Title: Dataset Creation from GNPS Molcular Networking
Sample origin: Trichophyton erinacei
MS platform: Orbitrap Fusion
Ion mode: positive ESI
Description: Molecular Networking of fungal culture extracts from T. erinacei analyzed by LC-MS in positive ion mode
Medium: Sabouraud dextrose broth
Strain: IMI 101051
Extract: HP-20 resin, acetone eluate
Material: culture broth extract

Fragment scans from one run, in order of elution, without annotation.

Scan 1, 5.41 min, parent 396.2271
+++ [over 20%]: 368.227 378.203 | ++ [5 to 20%]: 350.179 369.192 | + [up to 5%]: 338.074 351.178

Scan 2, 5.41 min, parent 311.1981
+++ [over 20%]: 183.198 226.115 | ++ [5 to 20%]: 115.131 197.113 294.181

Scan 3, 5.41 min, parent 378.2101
+++ [over 20%]: 264.161 265.114 321.233 349.090 350.211 359.118 360.200 361.108 | ++ [5 to 20%]: 129.128 211.267 236.155 238.096 247.153 248.059 252.086 262.204 267.133 276.181 295.959 303.080 306.088 307.106 331.202 332.272 333.201 334.131 351.217 362.076

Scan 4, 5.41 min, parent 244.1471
+++ [over 20%]: 127.065 155.132 | ++ [5 to 20%]: 187.173 226.087 227.020

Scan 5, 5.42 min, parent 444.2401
+++ [over 20%]: 235.147 265.070 325.159 416.232 426.191 | ++ [5 to 20%]: 186.962 283.014 297.048 298.004 301.147 326.084 372.107 373.209 375.264 378.212 399.136 400.106 401.063 409.193 415.463 417.068 427.191 429.165 | + [up to 5%]: 175.071 207.939 313.151 425.118 428.249

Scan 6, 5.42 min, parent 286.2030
+++ [over 20%]: 183.120 211.164 | ++ [5 to 20%]: 189.102 212.144

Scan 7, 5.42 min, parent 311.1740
+++ [over 20%]: 183.147 226.129 | ++ [5 to 20%]: 115.041 197.058 294.102

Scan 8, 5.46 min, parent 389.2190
+++ [over 20%]: 323.215 371.212 | ++ [5 to 20%]: 245.219 324.164 353.186 372.133

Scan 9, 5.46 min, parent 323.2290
+++ [over 20%]: 164.147 210.123 277.195 | ++ [5 to 20%]: 96.032 165.120 211.109 278.136

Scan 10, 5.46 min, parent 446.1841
+++ [over 20%]: 418.224 419.180 | ++ [5 to 20%]: 242.125 428.238 | + [up to 5%]: 188.094

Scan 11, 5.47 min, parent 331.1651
+++ [over 20%]: 170.998 242.150 313.161 | ++ [5 to 20%]: 143.124 161.106 171.992 214.057 218.136 243.139 260.052 | + [up to 5%]: 129.069

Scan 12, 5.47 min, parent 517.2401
+++ [over 20%]: 402.129 489.222 490.218 499.210 500.198 | ++ [5 to 20%]: 188.047 250.302 300.214 313.204 370.248 373.161 386.972 401.209 403.194 418.012 418.942 420.280 446.136 451.245 452.067 456.011 472.140 473.222 481.125 482.186 491.211 494.255 498.133

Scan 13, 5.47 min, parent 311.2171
+++ [over 20%]: 169.038 226.057 | ++ [5 to 20%]: 141.071 143.104 209.198 214.186 224.070 227.023 293.127 | + [up to 5%]: 169.863

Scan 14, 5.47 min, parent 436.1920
+++ [over 20%]: 366.213 367.173 379.253 389.182 408.178 409.175 417.247 418.212 419.207 | ++ [5 to 20%]: 261.283 267.116 268.122 277.074 320.022 321.008 322.144 323.151 331.157 349.099 351.067 365.205 377.096 391.210 392.119 393.151 403.161 407.208 426.431

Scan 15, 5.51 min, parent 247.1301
+++ [over 20%]: 144.077 229.107 230.029 | ++ [5 to 20%]: 201.147 202.126

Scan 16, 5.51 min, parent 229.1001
+++ [over 20%]: 156.084 168.018 183.108 | ++ [5 to 20%]: 157.087 169.028 170.022 184.095 185.128 202.074 212.007 | + [up to 5%]: 201.119

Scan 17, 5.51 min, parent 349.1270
+++ [over 20%]: 202.196 229.112 230.047 331.117 332.128 | ++ [5 to 20%]: 130.121 156.066 170.052 173.080 184.154 188.063 212.153 254.105 258.121 271.143 276.059 283.180 284.142 290.070 296.133 301.116 313.208 314.106 321.189 330.265 | + [up to 5%]: 282.175 303.111

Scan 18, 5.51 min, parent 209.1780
+++ [over 20%]: 163.139 191.137 | ++ [5 to 20%]: 149.079 161.139 165.093 173.088 192.068

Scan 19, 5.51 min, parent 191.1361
+++ [over 20%]: 149.088 161.158 163.157 173.087 | ++ [5 to 20%]: 147.062 148.125 164.153 | + [up to 5%]: 162.073

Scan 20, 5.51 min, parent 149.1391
+++ [over 20%]: 121.118 132.166 133.093 134.162 | ++ [5 to 20%]: 82.088 106.020 108.082 109.042 117.933 135.086 | + [up to 5%]: 119.050 127.948 144.074

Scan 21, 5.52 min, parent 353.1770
+++ [over 20%]: 305.213 306.235 323.183 325.161 335.179 | ++ [5 to 20%]: 225.112 255.143 307.224 308.241 324.108 326.173 334.198 336.070 | + [up to 5%]: 197.147

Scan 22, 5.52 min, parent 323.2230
+++ [over 20%]: 164.146 210.097 277.188 278.162 | ++ [5 to 20%]: 96.090 165.078 211.028 305.146 | + [up to 5%]: 141.099

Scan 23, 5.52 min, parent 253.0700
+++ [over 20%]: 195.120 225.083 237.126 | ++ [5 to 20%]: 167.079 168.104 196.094 226.060 | + [up to 5%]: 207.165 213.002 235.105 251.060

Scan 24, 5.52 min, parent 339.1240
+++ [over 20%]: 211.133 225.097 249.103 283.051 291.148 292.112 293.139 294.229 295.089 308.074 309.016 310.205 311.189 312.052 320.129 321.137 322.111 | ++ [5 to 20%]: 181.992 193.211 207.067 209.100 236.036 250.004 251.057 252.050 279.013 280.201 303.069

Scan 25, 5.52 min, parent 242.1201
+++ [over 20%]: 182.030 183.037 224.157 225.172 | ++ [5 to 20%]: 185.038 196.112 213.215 214.160

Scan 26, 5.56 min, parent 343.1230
+++ [over 20%]: 127.094 155.076 189.152 268.116

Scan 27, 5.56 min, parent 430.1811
+++ [over 20%]: 402.162 403.117 412.211 | ++ [5 to 20%]: 172.030 385.179 413.133 | + [up to 5%]: 283.137

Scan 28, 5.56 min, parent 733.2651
+++ [over 20%]: 356.115 399.128 416.241 559.230 577.249 673.204 715.224 716.286 717.373 | ++ [5 to 20%]: 242.071 258.968 260.069 338.287 418.138 488.317 503.155 512.158 513.350 531.188 563.184 576.236 620.130 671.210 672.284 674.206 697.291 698.190 699.392

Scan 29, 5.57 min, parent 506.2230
+++ [over 20%]: 318.351 448.179 460.130 477.310 478.207 479.124 487.227 488.210 489.178 | ++ [5 to 20%]: 290.099 346.979 361.065 373.772 375.138 389.193 390.055 403.172 408.322 427.942 431.179 444.073 449.195 459.256 461.350 462.254 468.950 469.847 476.190

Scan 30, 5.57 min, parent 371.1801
+++ [over 20%]: 323.246 353.116 | ++ [5 to 20%]: 324.140 342.200 354.138 | + [up to 5%]: 210.119 325.128 343.106

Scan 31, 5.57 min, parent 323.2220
+++ [over 20%]: 164.076 165.025 210.114 277.131 278.157 | ++ [5 to 20%]: 96.060 141.009 211.016 | + [up to 5%]: 305.118

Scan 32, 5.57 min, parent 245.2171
+++ [over 20%]: 86.051 | ++ [5 to 20%]: 87.091 112.094 217.230 227.077 228.111

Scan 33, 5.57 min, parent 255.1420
+++ [over 20%]: 209.138 237.105 | ++ [5 to 20%]: 182.108 195.119 207.116 210.135 211.079 219.126 225.150 238.052 | + [up to 5%]: 208.105

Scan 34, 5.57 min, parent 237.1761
+++ [over 20%]: 182.127 207.110 209.157 219.120 220.083 | ++ [5 to 20%]: 183.079 195.169 206.209 208.073 210.125 222.129 | + [up to 5%]: 181.058

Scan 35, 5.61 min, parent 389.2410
+++ [over 20%]: 323.173 371.193 | ++ [5 to 20%]: 245.113 324.167 353.189 372.169

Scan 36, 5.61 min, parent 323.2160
+++ [over 20%]: 164.152 210.115 277.217 | ++ [5 to 20%]: 96.066 165.090 211.061 278.204

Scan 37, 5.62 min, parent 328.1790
+++ [over 20%]: 209.170 | ++ [5 to 20%]: 125.056 181.204 210.157 300.138 310.156

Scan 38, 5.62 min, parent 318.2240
+++ [over 20%]: 209.130 290.222 | ++ [5 to 20%]: 175.155 176.089 193.137 210.138 291.189 300.187 | + [up to 5%]: 148.137 301.134

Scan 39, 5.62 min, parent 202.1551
+++ [over 20%]: 80.004 106.062 135.047 174.106 175.076 176.148 | ++ [5 to 20%]: 70.084 78.085 98.086 123.080 133.056 145.974 147.073 148.127 155.112 157.026 158.106 159.023 161.110 184.031 185.021 | + [up to 5%]: 173.018

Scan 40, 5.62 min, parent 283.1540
+++ [over 20%]: 211.122 239.111 265.095 | ++ [5 to 20%]: 223.125 235.106 236.101 240.085 247.093 266.107 | + [up to 5%]: 248.060

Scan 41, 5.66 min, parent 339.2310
+++ [over 20%]: 169.174 225.177 254.106 268.081 322.190 | ++ [5 to 20%]: 115.145 223.201 226.128

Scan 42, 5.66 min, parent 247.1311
+++ [over 20%]: 136.122 153.055 202.114 | ++ [5 to 20%]: 219.120 | + [up to 5%]: 125.112

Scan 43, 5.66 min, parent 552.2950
+++ [over 20%]: 453.275 454.325 507.192 524.268 525.215 534.273 535.224 | ++ [5 to 20%]: 297.043 325.300 327.247 354.082 382.194 396.177 435.268 436.196 481.250 523.625 533.252 | + [up to 5%]: 463.229

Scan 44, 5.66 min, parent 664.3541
+++ [over 20%]: 212.137 269.099 297.143 368.155 396.153 397.171 408.218 425.231 435.250 453.255 496.336 550.096 551.150 646.338 647.383 | ++ [5 to 20%]: 251.115 270.200 283.118 309.007 351.158 369.106 391.171 454.111 495.205 497.420 523.234 577.241 648.652

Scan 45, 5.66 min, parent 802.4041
+++ [over 20%]: 535.230 591.258 646.294 650.329 687.220 688.260 765.310 766.350 783.230 784.349 785.113 787.591 792.874 | ++ [5 to 20%]: 517.204 534.236 569.281 592.219 592.975 631.052 647.352 659.228 672.254 735.256 745.884 767.266 769.851 774.973 777.667

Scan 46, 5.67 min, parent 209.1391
+++ [over 20%]: 84.060 125.122 181.179 | ++ [5 to 20%]: 70.008 126.062 152.923 182.189 | + [up to 5%]: 66.995 112.129

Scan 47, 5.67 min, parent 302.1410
+++ [over 20%]: 145.127 256.112 | ++ [5 to 20%]: 188.120 189.159 202.127 211.088 228.200 255.117 258.242 273.209 274.109 283.096 284.118 | + [up to 5%]: 131.004 257.005

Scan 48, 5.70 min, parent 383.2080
+++ [over 20%]: 286.129 | ++ [5 to 20%]: 171.149 173.053 268.087 287.013 | + [up to 5%]: 116.126 211.152 296.068

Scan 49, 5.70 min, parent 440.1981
+++ [over 20%]: 286.092 325.120 422.260 | ++ [5 to 20%]: 155.000 171.046 268.136 287.098 326.107 383.161 423.204 | + [up to 5%]: 250.060

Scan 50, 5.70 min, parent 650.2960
+++ [over 20%]: 286.146 383.193 440.180 535.273 563.250 632.325 | ++ [5 to 20%]: 325.220 365.192 384.180 422.140 441.268 536.237 553.252 564.212 | + [up to 5%]: 448.202

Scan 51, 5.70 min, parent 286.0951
+++ [over 20%]: 189.076 | ++ [5 to 20%]: 190.034 211.139
